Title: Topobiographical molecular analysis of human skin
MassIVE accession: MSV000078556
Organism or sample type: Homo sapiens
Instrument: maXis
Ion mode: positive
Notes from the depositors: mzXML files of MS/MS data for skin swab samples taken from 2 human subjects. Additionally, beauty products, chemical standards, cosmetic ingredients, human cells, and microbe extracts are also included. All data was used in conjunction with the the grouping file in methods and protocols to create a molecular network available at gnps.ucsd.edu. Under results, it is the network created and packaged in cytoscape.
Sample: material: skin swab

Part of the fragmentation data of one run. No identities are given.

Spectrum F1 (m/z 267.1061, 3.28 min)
<MZ>114.9455 187.0996 201.0770 211.0593 227.0346 229.0718 232.1391 236.0986 245.0433 247.1087 247.1618 249.1102 249.1492 265.1357</MZ>
<I>29 30 36 36 40 29 35 31 100 40 30 33 44 91</I>

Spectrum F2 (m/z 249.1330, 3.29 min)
<MZ>128.0597 145.1000 146.0338 151.0495 161.0244 173.0924 207.1382 211.0692 217.0574 219.1156 229.0704 231.1423 233.0748 247.0836</MZ>
<I>41 45 45 53 41 41 41 47 47 41 43 53 43 100</I>

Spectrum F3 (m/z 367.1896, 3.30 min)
<MZ>183.0980 192.0712 205.0775 209.1146 251.1223 265.0240 265.1373 268.1631 293.1320 309.1602 329.1809 365.1333 365.1916 365.2275</MZ>
<I>5 3 6 3 21 3 4 4 7 9 3 100 16 6</I>

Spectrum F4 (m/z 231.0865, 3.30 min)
<MZ>109.0248 110.9774 119.0854 125.0932 138.0400 147.0808 149.0536 150.0615 151.0373 154.0601 193.1169 209.0627 211.0643 229.0719</MZ>
<I>73 45 45 45 55 45 49 78 47 45 73 58 100 47</I>

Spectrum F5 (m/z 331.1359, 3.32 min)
<MZ>105.0318 106.0363 149.0576 150.0606 151.0707 163.0732 165.0694 210.0645 229.0735 255.0966 285.1098 287.1239 288.1290 311.0489</MZ>
<I>27 10 100 18 13 10 11 8 9 9 15 38 14 8</I>

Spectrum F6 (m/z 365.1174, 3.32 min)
<MZ>131.9833 133.0980 148.0445 177.0859 191.1438 205.0974 219.1274 251.1219 262.0515 293.1345 309.1600 345.0893 347.1850 363.2162</MZ>
<I>18 18 18 18 19 18 32 100 18 20 43 18 22 27</I>

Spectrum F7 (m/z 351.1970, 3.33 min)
<MZ>133.1049 145.1008 147.0278 218.0634 235.0966 274.0983 290.0951 299.1691 323.0207 335.2017 335.2695 347.0200 349.1605 349.1989</MZ>
<I>44 65 44 52 56 46 46 48 48 52 48 46 100 100</I>

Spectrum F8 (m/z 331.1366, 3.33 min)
<MZ>105.0315 115.0565 137.0574 141.0698 149.0587 150.0605 151.0764 157.1228 161.0573 189.0894 213.1134 277.1731 287.1256 313.1415</MZ>
<I>14 5 7 6 100 10 7 5 5 7 7 12 9 6</I>

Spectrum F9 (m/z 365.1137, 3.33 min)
<MZ>136.0524 166.1047 167.1055 171.1285 177.0939 190.1172 193.0894 207.0983 243.0982 251.1206 265.1374 309.1645 330.0840 331.1504</MZ>
<I>47 55 51 65 57 53 59 55 71 80 100 69 49 71</I>

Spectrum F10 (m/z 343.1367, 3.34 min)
<MZ>105.0311 106.0354 112.9887 137.0569 155.0661 163.0727 164.0153 164.0773 187.0892 209.1117 257.0963 279.0967 309.2003 312.1193</MZ>
<I>36 10 6 10 6 100 6 14 6 6 6 9 11 9</I>

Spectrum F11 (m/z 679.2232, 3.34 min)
<MZ>124.0813 197.0784 218.1162 335.1782 337.1035 338.1058 352.1797 365.1335 365.2039 366.1371 395.3654 400.7441 538.6945 677.3593</MZ>
<I>6 10 6 16 29 19 7 100 7 20 7 6 6 6</I>

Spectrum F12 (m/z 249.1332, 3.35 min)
<MZ>95.0810 105.0302 147.0725 160.0573 189.0878 191.0504 193.1193 199.0736 202.0820 205.0775 205.1572 232.0850 242.0872 247.1301</MZ>
<I>47 61 92 55 55 53 49 53 100 49 51 73 53 73</I>

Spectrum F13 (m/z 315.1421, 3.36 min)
<MZ>105.0318 115.0530 149.0580 150.0619 177.0883 211.0736 212.0771 225.0894 237.0887 279.1361 280.1374 297.1469 298.1501 313.1568</MZ>
<I>19 7 37 6 12 34 10 8 9 100 14 10 9 6</I>

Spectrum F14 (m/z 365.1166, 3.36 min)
<MZ>105.0296 133.1012 137.1376 151.0373 185.1186 193.9910 209.1116 243.1014 247.0824 251.1208 265.0661 286.0693 322.1030 329.2104</MZ>
<I>50 52 54 48 50 60 78 68 50 100 48 54 70 60</I>

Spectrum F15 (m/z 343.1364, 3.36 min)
<MZ>105.0318 163.0733 164.0763 184.0909 215.1082 219.0980 250.1591 254.0862 271.1242 281.0609 283.1479 293.2070 313.1281 341.2028</MZ>
<I>35 100 14 5 5 6 6 6 5 5 6 7 6 6</I>

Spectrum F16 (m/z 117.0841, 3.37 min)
<MZ>89.0588 91.0648 97.9904 99.0789</MZ>
<I>100 61 64 53</I>

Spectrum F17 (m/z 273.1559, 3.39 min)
<MZ>111.0425 129.0500 149.0570 158.9523 159.0401 170.0015 174.0642 183.0960 185.1092 201.1089 202.1121 219.2128 235.0824 271.0980</MZ>
<I>40 33 100 13 13 17 16 28 14 60 17 17 13 13</I>

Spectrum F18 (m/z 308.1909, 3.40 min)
<MZ>101.0582 111.0427 129.0529 183.0986 201.1100 202.1116 203.1163 273.1676 274.1690 291.1772</MZ>
<I>3 6 11 6 100 10 2 36 5 4</I>

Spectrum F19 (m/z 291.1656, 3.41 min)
<MZ>93.0678 101.0584 111.0423 112.0456 129.0536 130.0543 180.1522 183.0987 184.1001 201.1106 202.1124 203.1156 273.1671 274.1691</MZ>
<I>3 8 17 4 17 3 2 8 2 100 14 2 29 5</I>

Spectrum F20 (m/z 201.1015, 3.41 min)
<MZ>99.0453 101.0583 102.0626 109.0990 111.0425 112.0445 129.0528 130.0563 137.0930 147.0620 155.1060 179.0864 183.0994 184.1022</MZ>
<I>5 56 6 8 99 5 100 8 8 8 15 4 16 5</I>

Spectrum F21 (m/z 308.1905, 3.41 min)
<MZ>111.0402 129.0525 147.0471 183.1004 200.9671 201.1102 202.1149 231.1364 233.1204 249.1092 258.0663 260.1753 265.0176 273.1641</MZ>
<I>14 24 9 12 9 100 14 9 8 8 8 8 11 47</I>

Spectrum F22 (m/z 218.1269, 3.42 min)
<MZ>101.0570 105.0742 111.0424 129.0533 130.0558 137.0933 147.0583 160.0471 165.0892 176.0714 183.1009 184.1020 201.1105 202.1142</MZ>
<I>4 2 19 19 3 2 3 2 4 2 5 3 100 10</I>

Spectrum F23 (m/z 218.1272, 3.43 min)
<MZ>101.0584 105.0318 111.0430 129.0527 130.0688 137.0876 141.0225 155.1056 160.9966 183.0984 185.0081 201.1104 202.0875 202.1151</MZ>
<I>9 8 28 35 7 5 4 4 5 16 7 100 4 12</I>

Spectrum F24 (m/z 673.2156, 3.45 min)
<MZ>108.0190 133.0635 137.0576 151.0372 152.0401 169.0470 181.0466 295.0817 313.0892 314.0904 327.1591 343.1012 343.1482 346.1720</MZ>
<I>10 13 22 91 15 26 54 19 100 23 26 19 11 12</I>

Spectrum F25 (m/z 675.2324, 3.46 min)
<MZ>137.0596 151.0372 152.0418 169.0489 181.0455 313.0894 314.0940 327.1572 335.1786 337.1003 343.1483 345.1636 365.1343 369.1642</MZ>
<I>6 100 9 12 4 73 11 11 5 17 4 5 30 5</I>

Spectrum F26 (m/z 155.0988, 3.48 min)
<MZ>93.0689 95.0844 99.0413 99.0769 101.0587 109.1004 110.1057 113.0555 113.0932 119.0834 127.1085 137.0953 153.0853 153.1259</MZ>
<I>16 32 36 15 22 67 25 31 15 45 21 100 21 22</I>

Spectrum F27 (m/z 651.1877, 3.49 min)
<MZ>165.1247 206.0380 244.1392 273.1872 335.1777 337.1016 338.1019 339.1082 365.1334 367.1666 412.7549 424.9183 425.1150 481.2007</MZ>
<I>7 7 7 7 11 100 24 12 8 8 7 8 7 9</I>

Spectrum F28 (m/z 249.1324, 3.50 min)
<MZ>138.0844 149.0573 155.0190 167.0001 197.0908 208.0778 210.1017 211.0666 217.0516 221.0800 225.0083 230.0404 247.0818 247.1274</MZ>
<I>61 72 69 58 72 75 58 58 78 58 67 81 100 61</I>

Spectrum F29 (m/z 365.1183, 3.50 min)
<MZ>111.0800 153.0918 155.1106 165.1298 199.0578 207.0956 219.0921 241.2001 243.0966 257.0866 270.1364 277.1017 310.2148 363.1840</MZ>
<I>46 46 92 50 50 46 46 50 69 50 54 50 52 100</I>

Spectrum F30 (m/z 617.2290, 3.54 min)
<MZ>125.0910 185.0362 228.9802 239.1319 276.1692 289.1814 307.1535 365.1313 393.2373 416.1527 437.7430 443.2636 504.2977 566.8932</MZ>
<I>88 59 59 66 73 68 78 61 61 61 63 100 61 63</I>

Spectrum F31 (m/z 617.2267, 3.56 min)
<MZ>123.0426 171.9982 172.0816 198.0465 258.1301 265.1373 282.1017 284.1188 392.2523 416.9033 480.1146 489.1395 547.2137 609.5262</MZ>
<I>100 79 76 76 73 70 73 76 73 70 73 76 73 88</I>

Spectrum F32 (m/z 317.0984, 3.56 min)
<MZ>105.0318 127.1092 149.0579 150.0619 177.0856 227.1637 246.1252 247.0681 281.1707 284.1758 286.0457 299.1848 307.1967 315.1783</MZ>
<I>34 8 100 18 16 7 7 7 9 7 7 9 7 11</I>

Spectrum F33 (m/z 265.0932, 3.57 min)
<MZ>99.0453 115.0525 117.0669 145.0616 147.0411 173.0576 174.0633 190.0595 203.0683 205.0836 206.0867 217.0826 218.0862 235.0936</MZ>
<I>7 12 18 17 13 59 13 52 12 100 12 35 7 9</I>

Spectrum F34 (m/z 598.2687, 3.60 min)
<MZ>124.9999 147.0785 184.0711 195.1003 203.0951 216.1476 234.1599 322.8708 407.1111 414.7468 420.1046 421.2668 483.1693 565.9709</MZ>
<I>29 19 100 19 20 19 18 20 20 19 19 21 20 20</I>

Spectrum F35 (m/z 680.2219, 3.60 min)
<MZ>139.0816 205.0463 272.1762 328.9977 335.1750 337.1026 337.1544 338.1054 347.0868 365.1347 366.1364 367.1449 367.2170 400.7602</MZ>
<I>3 4 3 3 3 43 3 14 4 100 26 9 4 3</I>

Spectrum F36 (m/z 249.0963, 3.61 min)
<MZ>105.0722 109.0631 117.0677 133.0980 161.0902 193.1205 200.0888 205.1545 206.1238 211.0625 213.0371 227.1039 241.7502 243.0432</MZ>
<I>87 74 74 84 74 100 74 81 90 71 71 74 74 84</I>

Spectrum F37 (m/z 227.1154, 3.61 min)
<MZ>107.0816 109.1025 115.0544 119.0827 135.1140 145.1010 149.0582 163.1101 164.1128 181.1205 207.1320 209.1163 209.1536 210.1176</MZ>
<I>14 24 25 23 56 19 25 100 21 21 18 77 16 15</I>

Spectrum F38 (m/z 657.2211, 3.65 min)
<MZ>104.0597 128.0591 149.0549 153.0534 181.0470 182.0489 199.0578 216.1211 241.0674 277.0918 339.1633 340.1577 343.1004 408.4220</MZ>
<I>9 12 13 17 100 22 24 12 10 11 12 10 53 10</I>

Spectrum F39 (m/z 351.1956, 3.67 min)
<MZ>99.0414 105.0315 148.1219 149.0938 151.0967 152.0945 191.1053 198.7972 244.0772 245.0566 263.0954 317.1729 349.1610 349.1978</MZ>
<I>18 18 19 18 21 20 18 21 18 18 19 18 50 100</I>

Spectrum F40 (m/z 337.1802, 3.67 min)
<MZ>138.0985 183.1292 207.1012 235.1161 251.1727 257.2430 272.0810 275.1263 275.1592 293.0759 293.1746 309.9104 335.1439 335.1818</MZ>
<I>58 60 65 58 65 60 60 60 75 62 100 58 88 68</I>

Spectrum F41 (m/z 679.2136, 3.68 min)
<MZ>107.0810 226.0893 337.1032 338.1089 343.1973 350.2050 365.1331 366.1356 404.7420 418.2442 435.7654 438.7254 566.5195 585.5341</MZ>
<I>6 6 74 14 7 6 100 27 6 6 6 6 6 6</I>

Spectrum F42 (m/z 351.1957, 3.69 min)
<MZ>91.0497 95.0830 105.0319 133.1003 151.0960 171.0817 179.1024 192.0768 194.1184 195.1033 202.0142 293.1712 349.1534 349.1971</MZ>
<I>20 22 30 22 22 15 23 17 15 23 17 15 38 100</I>

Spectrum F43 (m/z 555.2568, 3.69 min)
<MZ>167.0723 185.0810 203.0922 211.0614 217.0815 221.1039 229.0738 247.0818 383.1718 384.1778 401.1821 402.1838 553.2104 553.3273</MZ>
<I>19 32 19 44 16 23 28 57 96 29 100 23 26 13</I>

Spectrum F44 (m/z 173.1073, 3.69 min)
<MZ>88.0116 95.0827 99.0422 108.0873 109.1000 117.0668 119.0846 127.1108 137.0945 138.0962 145.0608 155.1047 156.1056 171.0986</MZ>
<I>6 25 6 6 26 6 10 11 30 10 6 100 9 6</I>

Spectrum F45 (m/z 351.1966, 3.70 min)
<MZ>125.0954 133.0956 143.1031 145.0504 171.1414 177.1255 184.1367 242.1180 243.0749 272.0973 273.1832 291.1917 349.1629 349.1938</MZ>
<I>13 11 11 12 12 11 18 12 12 12 16 14 36 100</I>

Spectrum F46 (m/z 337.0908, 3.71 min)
<MZ>117.0719 119.0550 137.0933 151.0324 152.1192 165.0905 169.0799 220.2413 225.8411 250.1087 250.1339 277.1066 277.2176 335.1805</MZ>
<I>9 9 11 9 10 9 9 9 11 9 18 13 9 100</I>

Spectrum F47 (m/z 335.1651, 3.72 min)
<MZ>105.0402 122.0456 133.0934 143.0651 149.0575 150.0621 183.0981 199.0551 208.0607 228.9983 235.0672 250.1087 263.1082 333.1995</MZ>
<I>23 23 19 20 100 47 20 23 25 19 20 19 21 25</I>

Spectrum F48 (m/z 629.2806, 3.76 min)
<MZ>195.0770 197.0555 211.0724 213.0918 223.0728 235.0794 237.0885 250.0963 251.1044 279.1349 280.1399 297.1454 298.1497 315.1551</MZ>
<I>12 17 15 13 27 11 20 15 30 74 22 100 22 19</I>

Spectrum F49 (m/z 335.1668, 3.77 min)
<MZ>105.0334 111.0465 139.1096 150.0602 197.1159 202.1158 207.1268 219.0715 253.0951 263.1081 265.1211 297.1447 299.1907 333.2032</MZ>
<I>37 22 22 100 25 30 26 23 23 22 24 24 29 30</I>

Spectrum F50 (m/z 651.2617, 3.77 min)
<MZ>133.1025 159.0827 190.1061 337.1027 337.1366 338.1059 338.1458 339.1089 365.1366 371.1261 377.2581 423.9762 495.9831 523.1484</MZ>
<I>5 5 5 100 19 19 8 6 5 5 5 5 5 6</I>

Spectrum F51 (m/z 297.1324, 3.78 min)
<MZ>99.0433 189.0665 194.0717 203.0804 209.1131 211.0723 223.0714 237.0878 251.1024 257.2444 261.1240 279.1345 280.1405 295.1877</MZ>
<I>19 26 23 21 45 50 36 100 24 28 25 98 39 22</I>

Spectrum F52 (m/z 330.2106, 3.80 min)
<MZ>105.0300 125.0665 149.0576 149.0962 183.0241 197.1187 209.1181 247.2024 251.1649 257.1025 268.0230 273.1838 295.1870 296.1924</MZ>
<I>21 5 100 5 6 9 36 6 6 5 6 6 35 20</I>

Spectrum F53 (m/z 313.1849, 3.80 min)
<MZ>105.0327 123.0778 125.0946 127.1065 149.0582 150.0608 155.1057 177.0881 209.1127 226.1190 277.1784 293.2068 295.1874 311.1804</MZ>
<I>39 13 12 12 100 14 16 17 22 9 23 14 19 11</I>

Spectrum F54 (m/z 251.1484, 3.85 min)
<MZ>105.0326 120.0812 123.1176 145.0649 195.0947 196.0985 219.1687 222.1100 231.1455 232.0744 233.1235 233.1461 249.1019 249.1409</MZ>
<I>25 19 13 14 13 19 13 12 15 14 13 22 22 100</I>

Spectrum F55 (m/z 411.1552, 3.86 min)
<MZ>151.0741 213.0198 217.0816 218.0814 223.0739 226.1044 253.1492 311.1112 329.1890 337.1399 351.1402 375.2439 409.2156 411.1583</MZ>
<I>6 4 100 15 4 4 4 4 4 4 13 5 5 21</I>

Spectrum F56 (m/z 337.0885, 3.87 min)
<MZ>99.0592 105.0315 109.0278 124.0814 127.0421 152.0801 159.0803 197.1264 259.1727 303.1508 320.1401 335.0804 335.1820 335.2145</MZ>
<I>26 65 27 27 34 25 33 33 26 26 26 26 92 100</I>

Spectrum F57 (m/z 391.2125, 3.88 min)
<MZ>195.0957 213.1092 217.1413 227.1256 231.1228 232.1320 245.1326 246.1379 252.0432 324.0938 355.2080 373.2201 374.2221 389.1862</MZ>
<I>12 27 10 19 11 12 16 17 8 8 26 100 21 23</I>

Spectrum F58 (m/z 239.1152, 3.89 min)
<MZ>105.0318 106.0357 163.0736 164.0765</MZ>
<I>38 5 100 14</I>

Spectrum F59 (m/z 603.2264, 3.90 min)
<MZ>95.0461 115.0458 193.0783 261.0355 261.1098 285.1622 286.0290 365.1335 365.1896 366.1381 367.1418 368.1415 468.9456 597.0110</MZ>
<I>3 3 3 3 15 3 3 100 4 20 5 4 3 3</I>

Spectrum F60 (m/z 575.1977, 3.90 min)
<MZ>171.1129 225.0843 261.1091 262.1090 279.1975 333.1687 333.1958 337.1028 338.1033 339.1080 358.0786 365.1331 366.1387 407.1415</MZ>
<I>3 4 26 6 4 3 3 100 23 8 4 12 4 3</I>

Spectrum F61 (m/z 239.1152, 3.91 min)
<MZ>105.0310 106.0346 109.0983 119.0855 135.0409 163.0730 164.0771 185.0660 199.1029 205.0776 205.1231 221.0979 231.1153 237.1845</MZ>
<I>43 6 5 5 7 100 17 5 5 5 5 8 5 5</I>

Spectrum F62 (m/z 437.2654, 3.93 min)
<MZ>141.1124 143.0057 160.0924 163.0669 172.9931 199.0608 219.1053 228.1267 254.0926 301.0600 320.1293 361.2025 378.1317 435.2654</MZ>
<I>36 41 39 31 45 37 39 33 44 36 33 39 44 100</I>

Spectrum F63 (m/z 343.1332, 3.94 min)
<MZ>105.0327 119.0898 125.0977 131.0804 137.0561 163.0731 164.0769 209.1117 223.1382 242.0563 249.1852 291.1594 291.1967 327.2150</MZ>
<I>62 10 9 8 8 100 12 12 8 8 11 8 15 9</I>

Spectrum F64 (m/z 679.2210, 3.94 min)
<MZ>166.0996 228.1387 318.1581 333.2014 336.2191 337.1013 338.1067 365.1336 366.1360 367.1410 475.6990 483.7899 635.4081 677.3490</MZ>
<I>6 5 6 7 7 40 9 100 22 8 7 6 6 6</I>

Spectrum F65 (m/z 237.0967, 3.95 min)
<MZ>105.0308 119.0443 129.0172 134.1023 163.0731 163.1177 164.0764 177.0807 185.9326 192.1347 195.1384 196.1626 219.0918 220.1431</MZ>
<I>80 7 6 6 100 6 16 6 6 6 6 6 6 6</I>

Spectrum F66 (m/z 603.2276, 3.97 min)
<MZ>169.0852 191.0663 244.1611 261.1074 262.1102 266.0544 358.1973 365.1343 366.1374 367.1382 367.9101 385.1031 532.6206 599.5543</MZ>
<I>3 5 3 20 4 3 3 100 28 5 3 3 3 3</I>

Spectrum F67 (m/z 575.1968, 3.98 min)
<MZ>99.0453 167.0670 215.0215 240.9656 261.1064 269.0462 337.0426 337.1020 338.1069 340.0683 358.0823 365.1300 378.1896 458.2183</MZ>
<I>4 4 8 4 35 4 4 100 20 8 29 4 4 4</I>

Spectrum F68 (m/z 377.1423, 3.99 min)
<MZ>105.0313 160.9884 163.0736 179.0014 197.0129 209.0681 249.0933 258.0995 259.1029 260.0978 277.0736 295.0820 313.0938 375.2133</MZ>
<I>6 5 3 5 3 3 2 100 12 3 4 9 4 3</I>

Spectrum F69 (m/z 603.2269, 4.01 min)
<MZ>199.1197 261.1078 262.1174 286.1266 307.1064 314.1529 324.0865 331.1288 365.1342 365.2023 366.1382 367.1433 382.6880 435.1225</MZ>
<I>3 14 4 2 3 3 3 2 100 3 23 8 2 2</I>

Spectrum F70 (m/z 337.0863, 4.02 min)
<MZ>121.0987 155.1033 163.0721 178.0769 203.0923 207.1556 229.0857 253.0103 254.0133 254.9904 258.1143 303.1404 335.1879 335.2187</MZ>
<I>29 34 29 41 32 32 30 39 32 29 29 30 44 100</I>

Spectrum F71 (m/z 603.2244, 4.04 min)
<MZ>151.0374 151.1131 215.0179 261.0195 261.1075 262.1092 263.1180 365.1339 366.1364 367.1013 367.1364 367.1775 460.1568 481.6540</MZ>
<I>3 3 3 3 30 7 4 100 13 4 3 4 3 3</I>

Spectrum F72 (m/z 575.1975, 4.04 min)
<MZ>160.9838 197.0145 212.9820 258.1047 261.1061 262.1103 334.1729 335.1796 337.1021 337.7911 338.1072 340.0665 358.0785 515.1935</MZ>
<I>5 5 4 4 49 12 5 7 100 5 19 8 12 4</I>

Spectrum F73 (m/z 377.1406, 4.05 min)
<MZ>105.0318 160.9894 173.0468 178.9998 191.0551 197.0101 197.0845 215.0190 258.0990 259.1020 277.0736 295.0829 296.0905 313.0947</MZ>
<I>6 6 3 5 3 6 4 3 100 8 8 13 2 4</I>

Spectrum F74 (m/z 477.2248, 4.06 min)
<MZ>105.0317 106.0360 117.0890 123.0420 163.0734 164.0766 239.1252 240.1274</MZ>
<I>52 5 19 5 100 12 81 14</I>

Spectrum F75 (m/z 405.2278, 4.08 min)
<MZ>107.0851 125.0955 171.0995 189.1089 217.1412 218.1456 227.1264 228.1330 245.1365 258.0990 295.1909 369.2260 387.2326 388.2409</MZ>
<I>14 11 14 13 55 14 22 11 55 9 10 24 100 21</I>

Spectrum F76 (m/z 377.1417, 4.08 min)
<MZ>105.0682 106.8548 160.9879 197.0133 213.1110 215.0221 258.0983 259.1005 260.0889 277.0709 295.0802 296.0869 313.1022 375.1684</MZ>
<I>6 6 10 7 8 10 100 18 7 8 11 8 6 7</I>

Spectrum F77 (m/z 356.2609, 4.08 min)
<MZ>109.0993 118.0809 128.0592 139.0792 163.0746 186.0899 258.0999 271.1244 279.0547 323.1874 331.3206 336.2387 336.2642 354.2316</MZ>
<I>31 27 31 32 29 29 100 29 35 30 29 30 30 32</I>

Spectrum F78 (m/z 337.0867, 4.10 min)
<MZ>91.0554 105.0274 123.0757 129.0533 147.0761 152.0237 167.1184 197.0462 218.0869 235.1313 298.1040 312.0526 335.1816 335.2166</MZ>
<I>10 10 11 11 10 11 9 12 10 16 10 13 29 100</I>

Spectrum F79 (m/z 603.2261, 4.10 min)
<MZ>135.0779 196.0734 218.0957 229.0645 240.1300 241.0304 261.1075 262.1085 363.1773 365.1337 366.1369 367.1321 385.7237 407.2578</MZ>
<I>4 4 4 4 4 4 15 5 4 100 27 12 4 4</I>

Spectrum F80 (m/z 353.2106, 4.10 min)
<MZ>109.0610 123.0404 125.0888 142.0681 191.1823 195.1030 204.9680 210.0874 223.1335 274.0917 276.1330 336.2313 351.1717 351.2085</MZ>
<I>21 18 19 18 23 22 22 21 20 23 21 20 26 100</I>

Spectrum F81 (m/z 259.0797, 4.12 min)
<MZ>106.0835 129.8450 146.0939 149.0574 157.1004 163.0731 185.0417 199.1681 200.0859 202.1102 203.0497 224.0610 228.0996 257.2443</MZ>
<I>43 14 16 13 15 33 13 100 16 13 15 15 15 23</I>

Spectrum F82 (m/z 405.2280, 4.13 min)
<MZ>125.0922 171.0985 189.1102 217.1405 227.1263 228.1261 245.1352 295.1899 313.1917 369.2250 370.2284 387.2349 388.2391 389.2435</MZ>
<I>9 17 9 28 39 5 24 4 6 27 8 100 30 7</I>

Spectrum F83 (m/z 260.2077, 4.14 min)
<MZ>106.0831 133.1072 155.1429 157.0630 173.0951 178.0529 197.0071 199.1673 200.1703 201.1729 202.1300 210.1595 237.0926 240.1207</MZ>
<I>17 18 17 21 15 17 26 100 38 17 16 17 18 18</I>

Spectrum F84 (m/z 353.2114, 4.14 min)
<MZ>106.0691 133.0590 139.0684 145.1032 181.0821 191.0476 202.0679 218.0810 275.1955 291.0372 309.1094 310.1134 333.2429 351.2113</MZ>
<I>70 62 65 57 65 59 65 57 68 62 62 59 59 100</I>

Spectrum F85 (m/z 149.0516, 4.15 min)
<MZ>92.0827 105.0313 106.0379 121.0242 132.0038 133.0957 147.0808</MZ>
<I>16 100 18 13 10 13 18</I>

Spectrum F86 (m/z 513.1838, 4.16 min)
<MZ>93.0697 202.0932 203.1035 221.1244 235.1617 261.1076 262.1116 263.1243 275.0858 276.0921 340.1946 357.1707 479.3004 511.2437</MZ>
<I>8 8 8 8 8 100 16 8 61 14 8 10 8 26</I>

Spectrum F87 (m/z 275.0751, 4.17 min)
<MZ>143.1008 150.0421 153.0697 160.9841 169.0593 173.1187 197.0965 211.9763 215.1356 217.0823 241.1045 247.9502 257.2419 273.1601</MZ>
<I>56 56 54 51 51 60 56 51 56 67 63 63 84 100</I>

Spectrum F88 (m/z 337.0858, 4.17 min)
<MZ>116.9988 119.0866 136.0872 204.0851 207.0897 221.0890 225.1217 249.0440 259.1725 311.0699 312.0581 314.0506 335.1740 335.2142</MZ>
<I>27 23 21 19 24 19 21 22 21 21 27 24 25 100</I>

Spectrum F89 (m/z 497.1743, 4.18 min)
<MZ>155.0612 178.9975 181.1142 209.1605 259.0870 261.1068 262.1121 337.1026 338.1077 377.1526 437.1701 479.3310 494.2710 495.2902</MZ>
<I>6 7 5 6 12 100 14 7 7 5 5 8 7 7</I>

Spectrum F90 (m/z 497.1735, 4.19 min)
<MZ>137.0538 155.1008 171.1129 217.1190 259.0861 261.1077 262.1127 268.0818 273.1774 337.0939 357.2421 437.1755 438.1884 482.2343</MZ>
<I>7 8 8 8 10 100 12 8 8 12 7 8 12 7</I>

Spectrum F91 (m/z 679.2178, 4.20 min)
<MZ>119.0855 147.0544 257.0229 261.1051 336.2495 337.1028 338.1045 365.1335 366.1392 367.1389 436.1597 444.1096 602.3615 641.3103</MZ>
<I>8 8 8 11 8 63 13 100 42 11 8 9 9 10</I>
